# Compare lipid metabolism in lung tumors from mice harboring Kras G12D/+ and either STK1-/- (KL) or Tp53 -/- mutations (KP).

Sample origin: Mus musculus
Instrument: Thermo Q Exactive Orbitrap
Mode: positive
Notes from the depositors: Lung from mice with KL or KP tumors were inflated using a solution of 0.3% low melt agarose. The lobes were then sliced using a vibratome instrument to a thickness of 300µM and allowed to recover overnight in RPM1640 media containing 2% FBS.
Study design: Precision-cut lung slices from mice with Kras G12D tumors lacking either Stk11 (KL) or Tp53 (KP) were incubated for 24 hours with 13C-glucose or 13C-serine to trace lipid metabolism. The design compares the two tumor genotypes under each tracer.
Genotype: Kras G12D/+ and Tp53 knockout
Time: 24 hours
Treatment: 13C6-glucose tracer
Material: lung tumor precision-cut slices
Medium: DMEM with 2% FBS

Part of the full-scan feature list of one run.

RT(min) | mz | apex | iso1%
1.54 | 258.110 | 1.1e8 | 9
1.54 | 261.120 | 6.7e7 | 5
1.75 | 433.004 | 1.6e7 | 11
1.76 | 268.998 | 5.2e7 | 6
1.76 | 515.008 | 1.2e7 | 13
1.77 | 351.001 | 8.0e6 | -
1.77 | 280.092 | 8.1e7 | 9
1.77 | 283.102 | 4.4e7 | 5
1.81 | 296.066 | 6.5e7 | 9
1.82 | 299.076 | 3.5e7 | -
1.87 | 284.972 | 1.8e7 | 6
5.06 | 378.212 | 1.3e7 | 19
5.61 | 365.277 | 1.6e7 | 21
5.66 | 343.296 | 1.9e8 | 21
5.86 | 301.285 | 3.3e7 | 19
5.91 | 304.300 | 8.3e6 | 21
5.91 | 285.290 | 8.1e6 | 17
5.93 | 275.258 | 9.7e6 | 16
5.94 | 468.389 | 9.3e6 | 24
5.95 | 319.284 | 1.4e7 | 19
5.95 | 336.311 | 1.3e7 | 20
5.95 | 380.337 | 1.1e7 | 20
5.95 | 424.363 | 1.1e7 | 23
5.95 | 416.267 | 9.3e6 | 21
5.95 | 504.320 | 8.8e6 | 22
5.96 | 460.294 | 1.3e7 | 22
6.21 | 399.250 | 2.6e7 | 21
6.22 | 267.172 | 2.1e7 | 14
6.26 | 372.311 | 3.1e7 | 24
6.29 | 468.308 | 1.8e7 | 24
6.37 | 371.327 | 1.1e8 | 23
6.37 | 268.263 | 1.1e7 | 18
6.37 | 610.371 | 9.5e6 | 30
6.45 | 416.337 | 9.2e6 | 24
6.46 | 471.318 | 1.4e7 | 30
6.47 | 468.308 | 5.1e7 | 24
6.49 | 555.292 | 8.3e6 | 26
6.51 | 638.402 | 8.0e6 | 37
6.55 | 398.326 | 2.0e7 | 26
6.62 | 332.331 | 1.1e7 | 25
6.66 | 329.316 | 1.9e7 | 21
6.73 | 494.324 | 7.3e7 | 27
6.73 | 497.333 | 1.5e7 | 22
6.74 | 666.434 | 2.7e7 | 37
6.74 | 516.306 | 1.0e7 | 26
6.82 | 424.342 | 3.2e7 | 27
6.83 | 520.340 | 2.4e7 | 28
6.83 | 523.349 | 1.4e7 | 25
6.85 | 544.340 | 2.1e7 | 31
6.85 | 547.349 | 8.0e6 | 26
6.86 | 448.342 | 1.6e7 | 28
6.88 | 487.355 | 2.1e7 | 26
6.95 | 502.293 | 1.8e7 | 27
7.01 | 520.340 | 5.8e7 | 29
7.01 | 523.349 | 3.1e7 | 26
7.01 | 568.339 | 2.1e7 | 32
7.02 | 544.340 | 5.9e7 | 29
7.02 | 547.349 | 1.9e7 | 25
7.03 | 566.321 | 7.7e6 | 28
7.10 | 526.292 | 2.0e7 | 31
7.11 | 400.342 | 2.6e8 | 26
7.11 | 478.292 | 1.4e7 | 26
7.11 | 502.292 | 5.7e7 | 28
7.12 | 496.340 | 1.6e8 | 27
7.12 | 499.349 | 3.7e7 | 23
7.14 | 518.321 | 1.2e7 | 25
7.22 | 454.293 | 8.8e6 | 22
7.24 | 346.274 | 9.6e6 | 24
7.25 | 399.358 | 9.8e6 | 22
7.26 | 594.376 | 1.2e7 | 30
7.27 | 601.334 | 8.5e6 | 28
7.28 | 583.324 | 1.6e7 | 30
7.32 | 526.313 | 1.2e7 | 27
7.33 | 496.340 | 5.8e8 | 27
7.33 | 499.348 | 1.3e8 | 24
7.34 | 509.382 | 7.9e6 | 50
7.37 | 518.321 | 3.4e7 | 25
7.38 | 426.357 | 5.0e7 | 28
7.38 | 522.355 | 1.0e7 | 28
7.43 | 454.293 | 4.9e7 | 24
7.43 | 457.302 | 1.4e7 | 20
7.44 | 622.408 | 1.2e7 | 34
7.58 | 522.355 | 3.9e7 | 29
7.58 | 525.365 | 1.8e7 | 26
7.67 | 480.308 | 1.8e7 | 25
7.69 | 650.439 | 2.7e7 | 38
7.69 | 420.332 | 2.2e7 | 25
7.70 | 704.447 | 1.1e7 | 39
7.79 | 502.327 | 1.7e7 | 25
7.80 | 480.345 | 8.4e7 | 27
7.81 | 515.387 | 3.9e7 | 27
7.81 | 537.368 | 8.8e6 | 25
7.82 | 482.359 | 3.5e7 | 26
7.91 | 473.340 | 1.3e7 | 22
7.92 | 438.298 | 1.2e8 | 25
7.92 | 440.312 | 1.5e7 | 23
7.92 | 460.280 | 7.9e6 | 24
8.08 | 524.371 | 1.6e7 | 29
8.12 | 637.305 | 1.4e8 | 36
8.13 | 654.332 | 1.1e8 | 38
8.13 | 659.286 | 1.2e7 | 34
8.31 | 524.372 | 1.1e8 | 29
8.31 | 527.380 | 3.1e7 | 26
8.31 | 546.353 | 2.2e7 | 30
8.42 | 518.369 | 1.3e7 | 30
8.79 | 543.418 | 2.1e7 | 30
10.29 | 697.657 | 7.8e6 | 48
10.30 | 675.676 | 2.0e8 | 49
10.33 | 884.543 | 9.9e6 | 57
10.34 | 849.506 | 9.2e6 | 52
10.39 | 801.506 | 7.7e6 | 50
10.46 | 597.487 | 8.8e6 | 40
10.47 | 573.487 | 1.3e7 | 39
10.47 | 921.773 | 1.0e7 | -
10.55 | 523.472 | 1.5e7 | 35
10.62 | 738.574 | 1.3e7 | 39
10.64 | 788.543 | 1.8e7 | 49
10.64 | 771.516 | 8.3e6 | 47
10.69 | 854.538 | 1.2e7 | 44
10.70 | 738.527 | 2.2e7 | 40
10.70 | 552.497 | 2.0e7 | 35
10.71 | 623.503 | 8.8e7 | 46
10.71 | 549.487 | 7.6e7 | 38
10.71 | 900.558 | 7.4e7 | 52
10.71 | 883.532 | 4.3e7 | 53
10.71 | 903.568 | 2.0e7 | 44
10.71 | 920.769 | 1.7e7 | -
10.71 | 721.500 | 1.4e7 | 38
10.71 | 886.542 | 1.1e7 | 45
10.72 | 626.512 | 2.4e7 | 41
10.74 | 835.532 | 4.2e7 | 47
10.74 | 838.542 | 8.7e6 | 48
10.75 | 852.559 | 4.4e7 | 46
10.75 | 879.569 | 2.4e7 | 43
10.75 | 862.542 | 2.1e7 | 41
10.75 | 855.569 | 1.0e7 | 42
10.76 | 599.503 | 1.2e8 | 44
10.76 | 876.559 | 7.0e7 | 51
10.76 | 859.532 | 5.5e7 | 51
10.76 | 602.512 | 4.3e7 | 39
10.76 | 705.516 | 1.9e7 | 40
10.80 | 722.532 | 1.2e7 | 43
10.80 | 725.542 | 1.1e7 | 41
10.82 | 812.543 | 3.6e7 | 46
10.82 | 795.516 | 1.5e7 | 47
10.82 | 818.563 | 1.1e7 | 44
10.83 | 702.506 | 1.8e7 | 41
10.83 | 717.553 | 9.8e6 | 42
10.85 | 575.503 | 2.4e8 | 42
10.85 | 764.543 | 9.5e7 | 46
10.85 | 578.513 | 6.7e7 | 38
10.85 | 770.563 | 2.9e7 | 33
10.85 | 788.542 | 2.4e7 | 50
10.85 | 753.536 | 1.6e7 | 36
10.85 | 771.516 | 1.3e7 | 47
10.85 | 794.563 | 1.0e7 | 37
10.86 | 747.516 | 5.7e7 | 44
10.87 | 625.518 | 3.1e7 | -
10.87 | 608.464 | 1.9e7 | 34
10.87 | 628.528 | 1.6e7 | 42
10.87 | 885.548 | 1.5e7 | 47
10.87 | 888.558 | 7.6e6 | 44
10.88 | 902.574 | 2.5e7 | 45
10.88 | 905.584 | 1.2e7 | 41
10.91 | 844.738 | 5.1e7 | 61
10.91 | 894.754 | 3.9e7 | -
10.91 | 1227.757 | 1.5e7 | 71
10.91 | 784.511 | 1.2e7 | 46
10.91 | 760.512 | 7.7e6 | -
10.92 | 968.769 | 3.0e7 | -
10.94 | 675.543 | 3.7e7 | 42
10.94 | 895.757 | 2.6e7 | -
10.94 | 969.773 | 2.1e7 | 40
10.94 | 568.534 | 1.2e7 | 36
10.94 | 726.506 | 8.7e6 | 41
10.95 | 878.575 | 1.8e7 | -
10.95 | 861.548 | 1.5e7 | -
10.97 | 601.519 | 6.5e7 | 40
10.97 | 604.528 | 1.8e7 | 37
10.97 | 773.532 | 1.1e7 | 43
10.97 | 814.558 | 8.7e6 | 44
10.98 | 790.558 | 2.2e7 | 44
10.99 | 626.522 | 1.2e7 | -
11.01 | 780.538 | 1.3e8 | 46
11.01 | 689.543 | 4.7e7 | 68
11.01 | 693.556 | 3.4e7 | 57
11.01 | 685.529 | 3.1e7 | -
11.01 | 869.553 | 2.0e7 | 49
11.01 | 701.582 | 1.9e7 | 47
11.01 | 678.507 | 2.4e8 | 40
11.01 | 687.536 | 4.0e7 | -
11.01 | 688.539 | 3.5e7 | -
11.01 | 686.533 | 3.3e7 | -
11.01 | 697.569 | 2.2e7 | 70
11.01 | 609.523 | 1.7e7 | 44
11.03 | 681.516 | 1.3e8 | 48
11.03 | 684.526 | 2.7e7 | -
11.03 | 700.580 | 1.3e7 | -
11.03 | 855.652 | 1.3e7 | 48
11.04 | 845.553 | 1.3e7 | 48
11.04 | 585.524 | 1.2e7 | 38
11.04 | 752.522 | 7.6e6 | 43
11.08 | 551.503 | 1.1e8 | 39
11.08 | 554.513 | 5.3e7 | 35
11.08 | 740.543 | 2.7e7 | 42
11.08 | 723.516 | 1.7e7 | 45
11.08 | 746.563 | 1.3e7 | 36
11.09 | 837.548 | 2.3e7 | 45
11.09 | 854.574 | 2.2e7 | 45
11.11 | 701.559 | 3.9e8 | 44
11.11 | 710.615 | 8.7e7 | 40
11.17 | 772.578 | 2.4e7 | 40
11.17 | 755.554 | 1.3e7 | 40
11.17 | 590.562 | 7.8e6 | 52
11.18 | 577.519 | 2.2e8 | 41
11.18 | 580.528 | 7.7e7 | 35
11.18 | 766.558 | 7.1e7 | 44
11.18 | 749.532 | 4.0e7 | 41
11.18 | 592.569 | 7.7e6 | 49
11.22 | 704.522 | 4.7e8 | 42
11.22 | 707.531 | 1.5e8 | 44
11.22 | 651.534 | 6.8e7 | 42
11.22 | 928.590 | 4.5e7 | 57
11.22 | 911.563 | 2.8e7 | 54
11.22 | 712.548 | 2.5e7 | -
11.22 | 714.555 | 2.5e7 | -
11.22 | 715.558 | 2.4e7 | -
11.22 | 713.551 | 2.3e7 | -
11.22 | 710.541 | 2.2e7 | -
11.22 | 717.565 | 2.2e7 | 49
11.22 | 716.561 | 1.9e7 | -
11.22 | 762.527 | 1.8e7 | -
11.22 | 711.545 | 1.8e7 | -
11.22 | 809.563 | 1.3e7 | -
11.22 | 654.544 | 1.2e7 | 44
11.22 | 931.600 | 9.3e6 | 50
11.23 | 830.553 | 7.9e6 | -
11.24 | 806.553 | 4.2e7 | 50
11.24 | 883.600 | 8.7e6 | 46
11.24 | 763.531 | 8.2e6 | 33
11.25 | 627.534 | 3.0e8 | 47
11.25 | 887.564 | 1.3e8 | 52
11.25 | 603.534 | 9.8e7 | 40
11.25 | 630.544 | 6.6e7 | 39
11.25 | 689.559 | 6.3e7 | 42
11.25 | 907.600 | 4.2e7 | 47
11.25 | 863.564 | 2.9e7 | 52
11.25 | 606.544 | 2.8e7 | 36
11.25 | 866.573 | 8.1e6 | 44
11.25 | 910.610 | 8.0e6 | 45
11.26 | 904.590 | 1.8e8 | 52
11.26 | 728.522 | 1.2e8 | 44
11.26 | 880.591 | 3.3e7 | 50
11.26 | 890.574 | 3.0e7 | 39
11.27 | 732.534 | 9.4e6 | -
11.28 | 719.569 | 7.8e7 | 42
11.28 | 693.600 | 1.6e7 | 46
11.30 | 778.537 | 5.7e7 | 45
11.30 | 781.547 | 2.4e7 | 46
11.31 | 692.522 | 5.5e7 | 39
11.32 | 695.532 | 2.1e7 | 50
11.32 | 839.552 | 9.7e6 | 46
11.33 | 836.543 | 6.0e7 | 56
11.33 | 862.624 | 9.2e6 | 58
11.35 | 754.537 | 9.8e7 | 47
11.35 | 757.547 | 6.7e7 | 45
11.36 | 812.543 | 1.7e8 | 50
11.36 | 737.560 | 1.7e7 | -
11.36 | 792.574 | 1.4e7 | 49
11.36 | 798.594 | 8.6e6 | 45
11.37 | 733.547 | 2.7e8 | 41
11.37 | 788.543 | 5.3e7 | 49
11.37 | 739.567 | 2.2e7 | 63
11.37 | 743.581 | 1.8e7 | 51
11.37 | 738.564 | 1.4e7 | -
11.37 | 716.522 | 9.4e6 | 51
11.37 | 653.550 | 8.4e6 | 44
11.37 | 531.407 | 8.1e6 | -
11.38 | 730.538 | 5.5e8 | 44
11.40 | 664.527 | 9.9e6 | 35
11.40 | 750.564 | 8.8e6 | 47
11.41 | 688.491 | 8.1e6 | 45
11.42 | 896.769 | 4.7e7 | 61
11.43 | 596.566 | 1.5e7 | 41
11.43 | 811.579 | 9.1e6 | 42
11.44 | 807.563 | 2.4e7 | -
11.45 | 804.553 | 7.2e7 | 52
11.45 | 808.569 | 5.1e7 | -
11.45 | 629.550 | 4.8e7 | 43
11.45 | 889.580 | 2.2e7 | 49
11.45 | 632.560 | 8.7e6 | 40
11.46 | 906.606 | 2.6e7 | 53
11.46 | 822.744 | 1.2e7 | -
11.47 | 721.548 | 1.9e7 | 37
11.48 | 723.569 | 4.4e7 | 43
11.49 | 718.537 | 7.9e7 | 41
11.49 | 783.563 | 7.1e7 | 43
11.49 | 756.553 | 2.0e8 | 46
11.49 | 759.563 | 1.4e8 | 41
11.49 | 838.559 | 1.2e7 | -
11.52 | 1406.142 | 6.4e7 | 91
11.52 | 1459.120 | 1.5e7 | 84
11.52 | 1462.130 | 1.4e7 | 79
11.52 | 725.555 | 1.4e7 | 48
11.53 | 703.575 | 2.0e9 | 44
11.53 | 713.607 | 1.5e7 | 51
11.53 | 711.599 | 1.3e7 | 49
11.53 | 717.620 | 9.2e6 | 34
11.53 | 709.593 | 8.6e6 | 56
11.54 | 714.505 | 9.4e6 | 45
11.54 | 857.578 | 8.7e6 | 46
11.55 | 854.568 | 1.4e7 | 59
11.56 | 1409.105 | 4.1e7 | 91
11.58 | 780.553 | 1.1e8 | 46
11.58 | 830.569 | 2.0e7 | 57
11.58 | 735.634 | 1.6e7 | -
11.58 | 1486.084 | 1.0e7 | 90
11.59 | 717.574 | 1.1e8 | -
11.59 | 712.557 | 7.0e7 | -
11.59 | 731.621 | 4.0e7 | 52
11.59 | 1489.096 | 8.7e6 | 71
11.60 | 1412.069 | 9.4e7 | 83
11.60 | 715.567 | 8.8e7 | -
11.60 | 714.564 | 8.4e7 | -
11.60 | 1415.079 | 7.0e7 | 74
11.60 | 713.560 | 6.9e7 | -
11.60 | 727.607 | 4.2e7 | 71
11.60 | 833.579 | 1.7e7 | 53
11.61 | 706.538 | 1.6e9 | 43
11.61 | 709.547 | 4.7e8 | 46
11.61 | 719.580 | 1.1e8 | 51
11.61 | 716.570 | 9.3e7 | -
11.61 | 718.577 | 8.3e7 | -
11.61 | 723.594 | 5.5e7 | 53
11.61 | 726.604 | 3.0e7 | -
11.61 | 728.519 | 9.1e6 | 47
11.63 | 814.559 | 1.2e7 | -
11.63 | 741.515 | 8.4e6 | 33
11.63 | 768.553 | 8.2e6 | 53
11.64 | 738.506 | 2.6e7 | 45
11.65 | 809.579 | 4.3e7 | 44
11.65 | 744.553 | 2.2e7 | 53
11.65 | 747.563 | 1.1e7 | 44
11.66 | 806.569 | 4.2e7 | 50
11.66 | 605.550 | 2.1e7 | 39
11.67 | 782.569 | 8.5e7 | -
11.67 | 785.579 | 7.5e7 | 44
11.68 | 790.558 | 1.4e8 | 47
11.68 | 729.590 | 2.5e7 | 49
11.68 | 738.646 | 2.4e7 | 44
11.68 | 696.496 | 2.1e7 | 47
11.68 | 764.521 | 1.5e7 | -
11.69 | 1438.084 | 2.5e7 | 91
11.69 | 525.537 | 1.5e7 | 41
11.69 | 543.547 | 1.0e7 | 37
11.69 | 740.558 | 8.3e6 | 54
11.70 | 518.493 | 1.1e7 | 41
11.70 | 740.522 | 9.3e6 | 37
11.74 | 745.596 | 5.1e7 | 67
11.74 | 739.576 | 2.2e7 | -
11.74 | 754.535 | 1.5e7 | 46
11.74 | 750.612 | 1.1e7 | -
11.75 | 1464.100 | 3.2e8 | 91
11.75 | 744.592 | 4.2e7 | -
11.75 | 1437.137 | 1.2e7 | 76
11.75 | 751.616 | 1.1e7 | -
11.76 | 705.590 | 1.7e8 | 43
11.76 | 748.606 | 1.9e7 | -
11.76 | 742.586 | 4.2e7 | -
11.77 | 732.554 | 3.3e9 | 45
11.77 | 735.562 | 6.4e8 | 40
11.77 | 741.582 | 3.3e7 | -
11.77 | 749.609 | 2.6e7 | -
11.78 | 743.589 | 4.5e7 | -
11.78 | 740.579 | 3.2e7 | -
11.79 | 820.738 | 9.1e7 | 52
11.80 | 690.506 | 3.9e7 | 37
11.82 | 1538.116 | 4.6e7 | 102
11.82 | 717.590 | 1.4e7 | 38
11.83 | 806.569 | 7.7e8 | 53
11.83 | 809.578 | 2.7e8 | 45
11.83 | 817.605 | 1.3e7 | 74
11.83 | 815.599 | 8.7e6 | -
11.83 | 823.625 | 7.7e6 | 28
11.83 | 764.558 | 2.3e7 | 44
11.83 | 1514.115 | 2.0e7 | 105
11.83 | 819.612 | 1.5e7 | 56
11.83 | 1612.131 | 1.4e7 | 102
11.84 | 1591.141 | 1.9e7 | 86
11.85 | 723.563 | 4.2e7 | 35
11.85 | 1588.131 | 1.9e7 | 84
11.86 | 720.553 | 1.4e8 | 45
11.86 | 767.532 | 5.0e7 | 44
11.86 | 1493.125 | 1.4e7 | 75
11.87 | 782.569 | 9.4e8 | 49
11.87 | 785.578 | 5.1e8 | 44
11.87 | 764.522 | 6.5e7 | 47
11.87 | 1567.141 | 4.4e7 | 82
11.87 | 1564.131 | 3.6e7 | 104
11.87 | 794.608 | 1.9e7 | -
